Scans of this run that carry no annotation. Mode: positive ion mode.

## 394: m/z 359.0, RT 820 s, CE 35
359.0|4.0
351.1|2.4
344.8|2.1
343.1|4.0
342.0|2.5
340.9|100.0
338.3|1.9
327.0|9.4
289.1|2.4
287.9|3.4
286.9|2.6
270.9|7.6
270.0|22.1
269.0|17.6
268.0|6.0
266.9|1.3
264.8|4.0
245.0|1.4

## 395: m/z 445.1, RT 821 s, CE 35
444.8|11.0
441.9|1.6
429.7|1.3
429.0|100.0
427.9|5.5
426.8|85.6
425.0|1.7
408.4|1.8
384.3|1.7
358.5|1.6
352.0|4.1
351.0|8.7
340.9|17.8
330.9|12.5
308.9|3.8
288.6|1.6
175.2|2.2
158.9|3.9

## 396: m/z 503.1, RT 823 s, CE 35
485.8|5.0
484.8|32.6
484.2|4.6
467.0|4.3
461.9|1.3
436.9|1.4
426.4|1.5
422.9|1.5
415.1|23.7
408.8|7.1
388.8|4.6
367.0|1.7
341.1|8.6
298.6|5.6
297.6|1.8
281.1|100.0
265.1|3.0
221.0|7.4

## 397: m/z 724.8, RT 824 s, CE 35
725.0|11.2
706.8|56.1
706.1|47.4
689.0|7.6
685.8|7.6
684.1|7.5
650.0|4.9
648.9|4.2
630.6|22.6
628.8|7.7
627.6|14.6
610.9|100.0
609.8|94.9
606.5|6.8
588.8|79.1
587.7|28.4
452.8|5.5
430.9|67.4

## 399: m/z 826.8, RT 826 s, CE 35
809.1|13.4
808.4|7.1
807.3|1.6
806.0|1.8
791.0|1.9
732.9|21.6
732.1|2.6
730.7|1.9
730.0|1.7
712.8|13.2
711.8|9.4
708.2|9.3
707.3|2.6
690.9|100.0
690.0|26.3
689.2|2.4
560.9|8.2
544.8|5.0

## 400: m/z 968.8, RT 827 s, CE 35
951.8|1.9
950.7|5.2
949.1|1.9
943.1|2.4
941.2|1.6
906.9|2.3
874.7|6.6
871.9|2.1
854.8|30.7
853.7|7.8
832.9|100.0
832.0|10.0
831.1|4.9
696.8|66.3
687.2|1.9
566.9|1.9
562.0|1.8
560.8|73.6

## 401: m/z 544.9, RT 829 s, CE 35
544.9|13.2
534.6|7.0
528.1|4.5
527.0|32.6
526.2|29.2
508.6|4.8
500.9|2.5
468.9|11.4
450.8|32.8
449.3|4.6
447.0|2.8
431.0|100.0
430.4|13.5
429.5|2.8
409.0|6.0
398.5|2.2
395.0|2.5
159.0|12.1

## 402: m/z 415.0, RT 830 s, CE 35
414.9|1.1
405.5|1.3
399.1|4.1
398.1|2.8
396.8|12.2
345.0|9.6
344.3|2.9
328.7|1.0
326.9|100.0
320.8|6.3
301.0|12.0

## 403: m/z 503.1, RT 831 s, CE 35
503.0|4.2
494.2|2.9
485.7|4.7
484.8|29.2
470.9|2.3
467.0|6.0
456.9|3.1
426.3|1.6
415.0|22.4
409.0|12.7
389.0|8.6
358.8|1.7
341.1|10.6
298.7|3.4
298.0|2.0
281.1|100.0
265.0|2.7
221.1|9.8

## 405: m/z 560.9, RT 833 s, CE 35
560.5|8.1
551.0|7.1
543.9|8.8
542.9|79.9
542.1|38.6
541.2|14.4
512.3|4.8
491.2|4.3
484.9|6.6
483.8|5.2
466.9|100.0
465.8|12.1
446.9|50.1
445.9|15.1
433.2|8.7
425.0|59.6
424.0|8.5
159.0|21.2

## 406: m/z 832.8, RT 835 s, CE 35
817.5|5.2
814.8|5.7
813.8|2.2
738.9|21.2
738.3|5.9
736.8|1.0
718.9|12.0
718.2|4.8
696.7|100.0
696.1|12.3
560.9|13.1
431.0|5.7
425.0|10.5

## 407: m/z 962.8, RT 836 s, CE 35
944.7|3.2
887.0|1.3
868.8|4.3
867.9|1.3
848.9|7.2
848.2|5.4
826.9|100.0
826.3|19.9
690.9|2.5
561.0|4.0
545.0|1.6

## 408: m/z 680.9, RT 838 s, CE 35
680.7|5.1
672.2|4.3
663.7|5.0
662.8|55.4
660.9|5.4
659.7|6.1
644.7|3.9
638.6|4.1
636.0|3.8
635.1|3.6
603.9|3.8
587.0|52.7
585.0|8.4
567.0|36.2
566.3|21.5
548.7|4.2
545.0|100.0
544.2|22.5

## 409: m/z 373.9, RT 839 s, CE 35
374.0|3.9
365.4|2.8
358.1|18.2
357.1|100.0
355.9|31.4
355.0|34.5
354.1|3.7
352.7|3.6
338.0|2.9
329.0|3.1
284.3|2.7
280.0|13.6
279.3|5.5
277.1|2.9
260.2|3.7
248.9|2.5
158.9|4.8
108.0|4.1

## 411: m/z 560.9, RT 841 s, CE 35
560.8|11.7
552.2|10.4
549.3|12.8
544.0|7.4
542.9|80.9
541.8|43.0
524.9|10.9
523.9|12.0
518.6|7.8
466.9|97.9
466.2|24.9
447.0|42.9
446.4|17.9
445.5|9.2
433.5|17.7
424.9|100.0
424.0|10.7
158.9|35.6

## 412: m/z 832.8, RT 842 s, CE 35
814.8|9.0
814.0|3.8
813.2|1.4
738.8|23.4
718.8|10.8
717.7|3.6
699.9|1.6
696.9|100.0
696.1|12.0
561.0|16.0
431.0|6.6
425.0|9.3

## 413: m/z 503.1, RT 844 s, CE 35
502.8|5.3
494.0|3.5
485.9|2.8
485.0|27.5
484.3|7.7
466.9|6.9
461.6|2.3
458.1|3.4
415.1|26.0
409.0|10.1
389.1|7.3
341.1|8.4
298.9|4.3
298.3|5.3
281.0|100.0
265.1|5.6
221.1|8.1
159.0|3.0

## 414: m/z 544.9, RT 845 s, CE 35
544.8|7.4
535.2|5.0
527.9|8.2
526.9|48.3
526.0|10.7
524.4|5.0
508.9|3.9
503.7|4.6
500.6|6.5
468.9|4.2
450.7|26.8
449.3|9.0
430.9|100.0
429.8|6.6
417.1|4.3
409.0|2.9
408.1|3.7
159.0|11.4

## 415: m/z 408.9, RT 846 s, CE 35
408.9|10.3
399.8|3.4
391.8|3.2
390.9|79.8
389.9|10.9
389.1|1.7
373.0|3.7
371.8|2.4
367.9|2.2
363.0|2.7
358.8|2.2
315.0|18.0
314.1|4.6
312.9|5.3
311.8|4.7
295.0|100.0
293.9|2.8
159.0|14.3

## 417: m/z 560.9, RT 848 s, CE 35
552.3|6.1
551.2|15.9
543.7|16.5
542.8|90.2
541.9|59.4
528.9|7.9
525.0|6.9
522.8|6.6
519.9|6.0
503.8|8.7
484.0|8.8
466.9|100.0
465.7|8.3
447.0|59.3
445.9|26.3
433.3|14.6
425.1|63.6
159.0|26.7

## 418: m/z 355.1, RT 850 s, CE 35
339.1|3.2
336.9|2.9
284.9|15.0
268.9|1.1
267.0|100.0
261.0|1.1

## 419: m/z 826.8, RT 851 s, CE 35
809.6|2.3
808.7|11.6
807.9|10.3
806.5|3.1
790.5|2.1
732.7|17.2
729.8|2.3
712.8|9.8
711.9|11.4
708.7|4.3
707.9|4.7
690.9|100.0
689.9|20.0
688.9|2.1
596.9|2.1
560.9|5.7
554.2|1.7
545.1|3.9

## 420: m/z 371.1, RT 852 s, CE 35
370.8|1.8
362.4|3.9
361.8|4.8
360.9|4.1
355.1|100.0
353.9|3.2
352.9|13.5
340.8|2.9
334.9|1.3
283.0|3.2
282.0|2.9
281.0|1.4
277.0|4.6
258.9|4.3
240.9|1.6
147.1|2.7
129.0|3.1
111.0|1.2

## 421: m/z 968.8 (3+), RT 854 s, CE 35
952.3|4.2
951.5|2.9
950.8|14.6
950.1|5.5
923.7|3.1
922.0|4.2
906.0|4.3
898.9|3.0
874.6|7.2
854.9|27.3
853.9|7.7
832.7|100.0
826.4|3.1
718.8|2.9
696.9|48.5
696.2|9.2
674.5|5.4
561.0|53.7

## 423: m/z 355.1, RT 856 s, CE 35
339.1|4.7
336.9|2.9
284.9|14.8
269.1|1.4
267.0|100.0

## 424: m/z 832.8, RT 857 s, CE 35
832.8|1.1
817.4|2.3
816.7|5.5
815.6|6.7
814.9|6.1
814.0|3.4
812.7|2.8
811.4|5.1
738.7|19.3
737.7|2.7
719.0|10.3
718.2|6.4
696.7|100.0
695.4|2.5
687.1|1.3
560.9|12.2
430.9|5.4
424.9|8.2

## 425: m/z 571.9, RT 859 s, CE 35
564.4|4.0
563.3|5.7
561.8|3.3
555.9|14.7
554.8|100.0
553.0|3.6
536.9|8.2
535.9|4.2
531.5|3.6
515.2|11.6
478.9|22.4
476.6|4.3
463.1|3.3
459.0|80.6
457.8|10.0
445.4|6.4
440.7|4.4
437.0|23.7

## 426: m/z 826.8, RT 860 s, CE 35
812.0|8.4
810.9|5.3
809.0|9.3
807.9|70.2
806.2|8.1
802.2|9.5
799.1|3.6
796.2|15.6
791.7|5.7
732.8|15.2
712.8|19.9
712.0|13.8
708.1|9.5
690.8|100.0
689.8|18.9
597.0|3.0
560.9|5.7
545.0|3.1

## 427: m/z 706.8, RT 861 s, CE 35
698.0|14.8
697.0|11.1
691.0|40.0
690.3|28.7
689.2|9.3
678.7|9.1
677.5|7.1
676.5|7.3
672.8|37.9
651.0|6.2
637.0|7.8
614.8|67.9
612.5|9.2
594.9|71.0
593.9|27.9
580.6|14.9
572.7|100.0
521.3|7.0

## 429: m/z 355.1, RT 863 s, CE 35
339.0|4.4
336.8|2.7
284.9|14.6
269.0|1.3
267.0|100.0
261.1|1.3

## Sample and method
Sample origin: Homo sapiens
Instrument: Thermo LTQ XL
Study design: In-gel proteomic characterization of pooled exercise-induced sweat to deepen coverage of the sweat protein content. Pooled sweat was separated on two SDS-PAGE gels with different loading (peptide-based vs protein-based), and gel slices were analysed.
Fraction: gel slice F
Material: sweat
Method: gel loaded with 2ug_Protein
Treatment: exercise on treadmill
This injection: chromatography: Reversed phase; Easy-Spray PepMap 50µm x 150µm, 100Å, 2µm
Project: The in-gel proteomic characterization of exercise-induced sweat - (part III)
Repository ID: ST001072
